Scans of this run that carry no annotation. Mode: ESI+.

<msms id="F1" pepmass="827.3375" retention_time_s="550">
<mz_values>120.0808 165.0705 166.0781 181.1008 209.0959 210.0995 226.1227 287.1629 581.2286</mz_values>
<intensity_values>51 67 143 324 999 111 141 57 80</intensity_values>
</msms>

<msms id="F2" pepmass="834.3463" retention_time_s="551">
<mz_values>120.0809 165.0695 166.0776 181.1009 182.1044 191.0853 194.0719 209.0958 210.0993 219.0915 226.1223</mz_values>
<intensity_values>52 106 182 357 51 47 81 999 160 39 89</intensity_values>
</msms>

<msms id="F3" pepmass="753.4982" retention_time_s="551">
<mz_values>73.0291 87.9825 89.0602 92.0989 109.8914 125.1379 175.1187 177.8891 178.9978 191.2283 201.0981 202.1025 205.1074 483.8217 542.1780 553.4091 560.9374 592.5175 701.2196 736.7623 753.4943</mz_values>
<intensity_values>293 21 27 44 21 23 187 21 24 26 999 37 26 23 29 46 27 29 32 28 43</intensity_values>
</msms>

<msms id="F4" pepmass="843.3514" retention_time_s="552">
<mz_values>120.0807 165.0697 166.0776 167.0810 181.1009 182.1046 184.1119 194.0724 209.0958 210.0990 219.0918 226.1224</mz_values>
<intensity_values>57 112 161 26 340 22 26 71 999 150 42 153</intensity_values>
</msms>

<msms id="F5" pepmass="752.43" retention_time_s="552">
<mz_values>126.0474 133.0860 156.9330 175.1194 198.0240 201.0982 205.1080 536.7645 553.4099</mz_values>
<intensity_values>24 125 28 134 24 999 108 28 139</intensity_values>
</msms>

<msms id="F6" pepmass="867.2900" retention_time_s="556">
<mz_values>120.0809 165.0697 166.0772 181.1010 182.1043 194.0734 196.9924 201.0285 209.0958 210.0991 226.1218 282.1202 301.9653 559.5070 629.3359 672.4683</mz_values>
<intensity_values>36 116 161 386 47 44 22 22 999 180 123 26 26 32 34 35</intensity_values>
</msms>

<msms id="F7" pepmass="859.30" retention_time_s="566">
<mz_values>120.0810 165.0697 166.0775 167.0815 181.1010 182.1045 184.1119 191.0851 194.0725 209.0958 210.0992 219.0915 226.1224 227.1250</mz_values>
<intensity_values>58 133 203 28 375 53 22 45 84 999 183 43 117 24</intensity_values>
</msms>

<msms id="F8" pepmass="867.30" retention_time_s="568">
<mz_values>120.0809 165.0697 166.0775 167.0809 181.1009 182.1044 184.1119 191.0851 194.0724 209.0958 210.0992 219.0914 226.1222 227.1254</mz_values>
<intensity_values>60 142 196 27 384 60 23 56 84 999 178 32 112 21</intensity_values>
</msms>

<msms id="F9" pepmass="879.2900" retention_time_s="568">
<mz_values>165.0691 166.0772 181.1010 182.1048 184.1114 194.0719 209.0958 210.0992 211.1024 226.1228 375.1613 381.8409 494.6863 602.4265 608.1605 725.7223 726.2109 726.7160 795.2466 803.2544 804.2684 804.7671</mz_values>
<intensity_values>65 76 242 38 34 44 999 279 42 234 38 37 40 34 32 45 66 73 39 63 132 186</intensity_values>
</msms>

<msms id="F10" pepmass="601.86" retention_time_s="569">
<mz_values>166.0774 181.1008 209.0958 210.0989 226.1226</mz_values>
<intensity_values>158 355 999 171 164</intensity_values>
</msms>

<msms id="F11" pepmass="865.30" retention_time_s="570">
<mz_values>120.0808 165.0696 166.0774 181.1009 191.0852 194.0721 209.0957 210.0992 226.1219</mz_values>
<intensity_values>56 155 181 383 54 74 999 112 83</intensity_values>
</msms>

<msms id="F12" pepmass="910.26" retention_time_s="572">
<mz_values>181.1010 208.0887 209.0956 210.0999 226.1221 728.6838 729.2002 737.6983 743.2032 743.7006 744.2070 752.7078 774.2069 774.7120 780.2098 780.7080 781.2249 788.2183 788.7122 789.2149 789.7159 790.2200</mz_values>
<intensity_values>169 76 999 194 310 164 96 151 166 147 93 181 170 89 195 88 88 173 83 221 97 160</intensity_values>
</msms>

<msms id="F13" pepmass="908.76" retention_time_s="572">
<mz_values>166.0776 181.1015 184.1115 209.0958 210.1030 226.1219 268.1466 308.1860 311.2306 331.9413 415.7892 715.2027 736.6999 751.2040 752.2040 770.7087 773.7063 779.7192 788.2175 816.7590</mz_values>
<intensity_values>153 143 70 999 117 172 72 64 71 71 76 93 105 136 144 107 126 126 302 101</intensity_values>
</msms>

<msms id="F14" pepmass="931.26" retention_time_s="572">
<mz_values>724.6992 725.1915 725.7023 726.1970 733.7056 734.2083 734.7059 735.2108 735.7080 740.2042 740.7060 741.2114 748.7125 749.2151 749.7136 750.2121 750.7135 755.7111 764.7192 786.2230 810.2325 820.2532</mz_values>
<intensity_values>165 225 274 207 571 548 999 567 167 255 407 267 564 495 819 479 162 161 256 148 158 181</intensity_values>
</msms>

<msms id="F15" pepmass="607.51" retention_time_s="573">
<mz_values>127.0393 133.0857 165.0704 166.0775 181.1012 188.0917 209.0956 210.0999 214.0040 223.8244 226.1217 269.7682 333.8593 377.9413 591.5981</mz_values>
<intensity_values>28 65 68 125 297 35 999 226 59 38 106 51 52 62 58</intensity_values>
</msms>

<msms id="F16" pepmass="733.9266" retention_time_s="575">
<mz_values>107.9671 691.4376 691.9386 692.4438 730.0285</mz_values>
<intensity_values>413 999 925 383 53</intensity_values>
</msms>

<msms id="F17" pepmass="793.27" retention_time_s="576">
<mz_values>120.0809 165.0697 166.0775 167.0812 181.1009 182.1043 184.1117 191.0852 194.0724 209.0958 210.0991 219.0915 226.1222</mz_values>
<intensity_values>40 98 177 24 371 55 26 44 76 999 164 37 105</intensity_values>
</msms>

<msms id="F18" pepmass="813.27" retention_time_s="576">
<mz_values>120.0810 165.0694 166.0774 167.0817 181.1009 182.1050 184.1124 194.0728 209.0957 210.0992 226.1221 227.1257 375.1654 726.2221 726.7177 795.7598 803.2667 803.7672 804.2640 804.7720</mz_values>
<intensity_values>99 56 110 31 264 42 51 46 999 197 277 65 45 43 66 29 40 61 81 51</intensity_values>
</msms>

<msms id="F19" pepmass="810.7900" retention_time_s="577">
<mz_values>120.0808 165.0696 166.0774 181.1009 182.1040 184.1118 191.0858 194.0727 209.0958 210.0991 219.0912 226.1220 725.2181</mz_values>
<intensity_values>56 83 144 346 51 25 38 78 999 166 23 145 22</intensity_values>
</msms>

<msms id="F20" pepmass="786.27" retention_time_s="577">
<mz_values>154.1559 165.0693 166.0776 167.0812 172.9519 181.1006 209.0958 210.0991 226.1218 261.1490 505.7227</mz_values>
<intensity_values>25 70 156 33 28 306 999 163 44 34 33</intensity_values>
</msms>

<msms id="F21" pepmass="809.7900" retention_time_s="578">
<mz_values>120.0805 165.0697 166.0775 181.1009 182.1045 191.0850 194.0725 209.0957 210.0993 219.0911 226.1218</mz_values>
<intensity_values>59 81 159 341 39 42 68 999 139 40 148</intensity_values>
</msms>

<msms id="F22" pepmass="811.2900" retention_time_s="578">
<mz_values>120.0806 165.0694 166.0776 181.1009 182.1044 194.0721 209.0957 210.0990 219.0910 226.1221 227.1254</mz_values>
<intensity_values>58 79 141 311 54 60 999 157 40 180 31</intensity_values>
</msms>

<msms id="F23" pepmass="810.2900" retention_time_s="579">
<mz_values>120.0805 165.0700 166.0775 181.1008 182.1041 184.1117 194.0723 209.0958 210.0990 226.1219</mz_values>
<intensity_values>45 82 143 329 23 20 93 999 138 143</intensity_values>
</msms>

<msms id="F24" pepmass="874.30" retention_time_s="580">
<mz_values>165.0695 166.0774 167.0808 181.1010 182.1047 191.0851 194.0724 209.0957 210.0993 219.0917 226.1225</mz_values>
<intensity_values>152 229 30 335 59 56 76 999 189 36 95</intensity_values>
</msms>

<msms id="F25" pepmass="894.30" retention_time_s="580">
<mz_values>166.0624 166.0773 170.8833 175.1076 181.1010 182.1045 184.1122 205.2436 209.0955 210.0995 211.1013 226.1222 240.7487 422.4782 445.1312 726.2179 795.2521 803.2628 803.7712 804.2668 804.7587</mz_values>
<intensity_values>33 58 32 36 199 39 46 40 999 91 40 235 35 60 44 81 66 175 84 302 114</intensity_values>
</msms>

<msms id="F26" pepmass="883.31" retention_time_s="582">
<mz_values>165.0694 166.0774 167.0815 179.0847 181.1006 182.1041 191.0857 194.0722 209.0957 209.1158 210.0988 219.0920 226.1224 494.1186 738.4278</mz_values>
<intensity_values>120 175 22 21 389 41 20 80 999 32 134 32 147 25 20</intensity_values>
</msms>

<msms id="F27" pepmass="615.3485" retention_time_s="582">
<mz_values>80.9489 107.9669 128.9466 213.0859 250.0713 387.2089 421.2706 441.2206 615.3484</mz_values>
<intensity_values>73 65 66 76 80 117 73 157 999</intensity_values>
</msms>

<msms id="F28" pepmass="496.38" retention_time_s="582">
<mz_values>86.0971 104.1073 105.1104 184.0731 185.0774 311.2582 478.3294</mz_values>
<intensity_values>48 647 33 999 63 27 87</intensity_values>
</msms>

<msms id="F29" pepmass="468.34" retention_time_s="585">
<mz_values>72.0811 80.9484 82.9455 104.1073 184.0733 187.8549 258.0557 261.2786 278.2345 310.7257 327.2885 460.7464 468.3439</mz_values>
<intensity_values>50 207 69 999 126 54 50 57 55 52 109 72 98</intensity_values>
</msms>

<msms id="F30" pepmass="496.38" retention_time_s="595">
<mz_values>86.0968 104.1073 105.1107 184.0731 185.0768 478.3275 479.3294</mz_values>
<intensity_values>34 675 30 999 43 95 22</intensity_values>
</msms>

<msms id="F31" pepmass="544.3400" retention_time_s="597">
<mz_values>80.9484 85.9857 104.1072 107.9672 146.9812 184.0726 260.7325 311.2577 339.2878 485.2625 486.2682 527.5005 544.3336</mz_values>
<intensity_values>67 57 676 84 305 375 65 62 100 999 291 90 116</intensity_values>
</msms>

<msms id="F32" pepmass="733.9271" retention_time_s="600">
<mz_values>107.9670 624.3202 631.7670 691.4400 691.9401 692.4415 692.9411 700.9252</mz_values>
<intensity_values>340 42 41 999 844 433 51 48</intensity_values>
</msms>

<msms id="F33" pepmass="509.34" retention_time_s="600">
<mz_values>86.0970 104.1073 184.0731 492.3439</mz_values>
<intensity_values>29 190 999 46</intensity_values>
</msms>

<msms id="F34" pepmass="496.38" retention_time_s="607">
<mz_values>86.0969 104.1073 105.1107 184.0732 185.0768 478.3272 479.3326</mz_values>
<intensity_values>41 664 24 999 45 77 28</intensity_values>
</msms>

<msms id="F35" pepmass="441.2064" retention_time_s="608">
<mz_values>80.9487 92.0988 100.1125 101.1162 164.9173 175.1187 201.0979 362.6586 363.6595 397.2453</mz_values>
<intensity_values>57 85 999 36 32 264 634 44 125 32</intensity_values>
</msms>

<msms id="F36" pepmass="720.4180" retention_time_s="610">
<mz_values>168.9940 220.7551 225.1896 333.0851 404.1165 549.4811 691.4389 691.9409 692.4417 692.9434 706.5728 707.3975</mz_values>
<intensity_values>65 84 69 83 77 91 999 553 490 133 82 77</intensity_values>
</msms>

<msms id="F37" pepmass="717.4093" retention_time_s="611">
<mz_values>183.1388 563.5009 575.5038 576.5057 577.5158 612.1661 691.4382 691.9387 692.4421 707.4081 708.4103</mz_values>
<intensity_values>44 223 282 193 51 32 999 505 230 123 65</intensity_values>
</msms>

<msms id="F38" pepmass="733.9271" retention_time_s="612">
<mz_values>107.9671 174.8919 280.7232 482.2133 495.3361 641.9479 682.9332 691.4388 691.9416 692.0547 692.4396 692.9423</mz_values>
<intensity_values>445 21 23 23 28 24 39 999 860 28 461 82</intensity_values>
</msms>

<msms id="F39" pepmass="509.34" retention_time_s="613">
<mz_values>86.0968 104.1073 184.0731 492.3439</mz_values>
<intensity_values>27 192 999 53</intensity_values>
</msms>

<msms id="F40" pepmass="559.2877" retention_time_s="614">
<mz_values>71.0865 80.9482 83.0862 95.0861 98.9847 111.1171 155.0103 184.0737 299.2576 300.2617</mz_values>
<intensity_values>20 21 22 36 23 25 200 25 999 150</intensity_values>
</msms>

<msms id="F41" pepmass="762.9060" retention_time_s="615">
<mz_values>107.9672 119.9206 165.9247 248.9751 364.7133 552.8362 575.5034 691.4360 691.9393 692.4365 694.9627</mz_values>
<intensity_values>127 82 127 78 91 83 106 999 648 133 91</intensity_values>
</msms>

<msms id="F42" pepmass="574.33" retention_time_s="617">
<mz_values>86.0966 92.0992 104.1074 184.0729 185.0760 239.2371 257.2455 313.2731 314.2760 437.7372 555.3621</mz_values>
<intensity_values>41 63 321 621 230 238 42 999 262 42 37</intensity_values>
</msms>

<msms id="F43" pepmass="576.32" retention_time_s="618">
<mz_values>81.0705 89.0602 120.9822 133.0858 155.0103 205.1069 271.8030 299.2576 300.2619 313.2711 314.2765 379.2243 508.6612 522.0159 565.9306 576.3217</mz_values>
<intensity_values>23 103 21 90 138 93 31 999 149 84 55 96 26 28 29 34</intensity_values>
</msms>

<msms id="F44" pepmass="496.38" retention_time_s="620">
<mz_values>86.0970 104.1073 105.1105 184.0731 185.0769 478.3280</mz_values>
<intensity_values>42 711 36 999 41 82</intensity_values>
</msms>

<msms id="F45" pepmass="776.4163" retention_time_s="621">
<mz_values>107.9667 301.3513 372.7757 372.8240 507.4603 509.6725 691.4398 691.9395 692.4426 692.9395</mz_values>
<intensity_values>346 49 55 67 71 74 999 835 370 89</intensity_values>
</msms>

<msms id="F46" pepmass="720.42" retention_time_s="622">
<mz_values>200.0284 334.0413 416.8048 444.6597 549.4851 691.4385 691.9384 692.4415 692.9393 693.4375</mz_values>
<intensity_values>55 56 54 50 84 999 947 532 294 63</intensity_values>
</msms>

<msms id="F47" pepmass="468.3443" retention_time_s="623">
<mz_values>80.9482 92.1064 104.1073 105.1109 184.0731 203.7873 283.2535 327.2888 331.7777 466.4043 468.3432</mz_values>
<intensity_values>36 75 999 30 60 28 26 152 25 26 151</intensity_values>
</msms>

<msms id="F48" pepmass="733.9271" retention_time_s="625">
<mz_values>107.9671 691.4380 691.9394 692.4412 692.9445</mz_values>
<intensity_values>348 999 839 442 101</intensity_values>
</msms>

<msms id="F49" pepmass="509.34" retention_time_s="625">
<mz_values>86.0969 104.1073 184.0731 492.3443</mz_values>
<intensity_values>30 199 999 51</intensity_values>
</msms>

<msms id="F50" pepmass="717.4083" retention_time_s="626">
<mz_values>138.8540 312.2452 451.2373 495.3276 563.5040 575.5056 576.5045 577.5161 691.4382 691.9398 692.4389 699.4188 706.2947 707.3996 708.4059</mz_values>
<intensity_values>23 23 31 35 154 280 189 49 999 440 149 91 32 162 37</intensity_values>
</msms>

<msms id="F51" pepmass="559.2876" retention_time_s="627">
<mz_values>95.0861 97.1017 98.9847 155.0100 299.2576 300.2610</mz_values>
<intensity_values>20 21 47 234 999 213</intensity_values>
</msms>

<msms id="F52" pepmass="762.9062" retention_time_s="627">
<mz_values>107.9671 165.9253 167.9219 234.2012 257.2863 279.2129 405.8192 691.4387 691.9402 692.4388 712.4573</mz_values>
<intensity_values>192 243 45 40 42 43 62 999 852 342 44</intensity_values>
</msms>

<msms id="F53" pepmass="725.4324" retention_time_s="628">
<mz_values>212.1411 275.1776 511.7936 594.3438 666.2654 683.4329 691.4376 691.9407 692.4434 692.9360</mz_values>
<intensity_values>40 38 44 43 40 45 999 785 362 46</intensity_values>
</msms>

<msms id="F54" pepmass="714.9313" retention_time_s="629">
<mz_values>139.1114 149.1327 183.1380 191.1428 193.0915 380.6952 396.2712 461.3813 575.5032 688.4255 688.9305 689.4194 707.4047 708.4078</mz_values>
<intensity_values>42 42 90 53 40 41 43 48 999 208 180 79 345 84</intensity_values>
</msms>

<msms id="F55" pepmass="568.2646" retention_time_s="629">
<mz_values>80.9482 92.1059 102.9785 104.1072 113.0042 120.9665 146.8526 184.0738 207.9979 237.9872 275.0053 288.2986 400.3604 438.1284 457.9615 530.3563</mz_values>
<intensity_values>63 141 50 103 54 62 54 182 999 55 43 61 48 51 52 53</intensity_values>
</msms>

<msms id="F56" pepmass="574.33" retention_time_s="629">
<mz_values>83.0863 84.0032 86.0970 91.0685 92.0996 104.1073 105.1109 107.9661 142.8693 184.0730 185.0770 239.2368 257.2448 262.0437 313.2730 314.2763 348.0457 405.3784 555.3599</mz_values>
<intensity_values>21 21 48 21 57 373 55 27 24 714 177 261 28 23 999 268 24 28 91</intensity_values>
</msms>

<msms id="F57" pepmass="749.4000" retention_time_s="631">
<mz_values>138.9062 140.9034 257.1114 307.6795 351.2032 356.0829 378.7570 464.8970 471.4401 577.5155 578.5219 620.8420 691.4399 691.9397 692.4375</mz_values>
<intensity_values>251 75 37 37 41 35 37 42 46 272 183 41 999 652 220</intensity_values>
</msms>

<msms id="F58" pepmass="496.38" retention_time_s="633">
<mz_values>86.0968 104.1073 105.1105 184.0731 185.0765 478.3274 479.3311</mz_values>
<intensity_values>40 694 24 999 47 82 26</intensity_values>
</msms>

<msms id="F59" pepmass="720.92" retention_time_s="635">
<mz_values>276.0647 296.8075 409.0238 451.2348 472.8240 518.8065 549.4883 564.5038 691.4370 691.9396 692.4405 692.9430 693.4362</mz_values>
<intensity_values>34 40 67 59 40 37 157 53 999 914 391 235 45</intensity_values>
</msms>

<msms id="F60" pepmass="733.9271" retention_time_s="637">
<mz_values>107.9671 495.3301 682.4348 682.9374 691.4379 691.9398 692.4409 692.9425</mz_values>
<intensity_values>370 24 31 24 999 825 435 103</intensity_values>
</msms>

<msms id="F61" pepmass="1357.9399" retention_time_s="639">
<mz_values>187.1481 191.1431 219.1740 223.1689 224.1723 245.1887 263.2006 264.2039 267.2317 289.2154 307.2256 373.2741 374.2768 387.2522 534.3672 551.3719 552.3744 569.3842 570.3854 584.4025 601.4083 602.4166</mz_values>
<intensity_values>164 239 177 999 404 231 799 398 277 253 186 346 198 192 174 248 291 195 231 159 187 215</intensity_values>
</msms>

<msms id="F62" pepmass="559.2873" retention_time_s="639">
<mz_values>69.0706 95.0860 97.1016 98.9846 123.1168 155.0101 184.0737 299.2575 300.2609</mz_values>
<intensity_values>20 30 25 28 22 225 24 999 209</intensity_values>
</msms>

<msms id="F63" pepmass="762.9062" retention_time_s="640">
<mz_values>107.9671 165.9259 167.9222 212.1838 409.0227 682.4355 691.4380 691.9384 692.4442</mz_values>
<intensity_values>150 238 25 23 31 32 999 872 280</intensity_values>
</msms>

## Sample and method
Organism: Theonella swinhoei
Instrument: Q Exactive
Preparation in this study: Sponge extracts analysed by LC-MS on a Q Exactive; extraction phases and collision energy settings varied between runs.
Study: Theonella swinhoei (white chemotype)
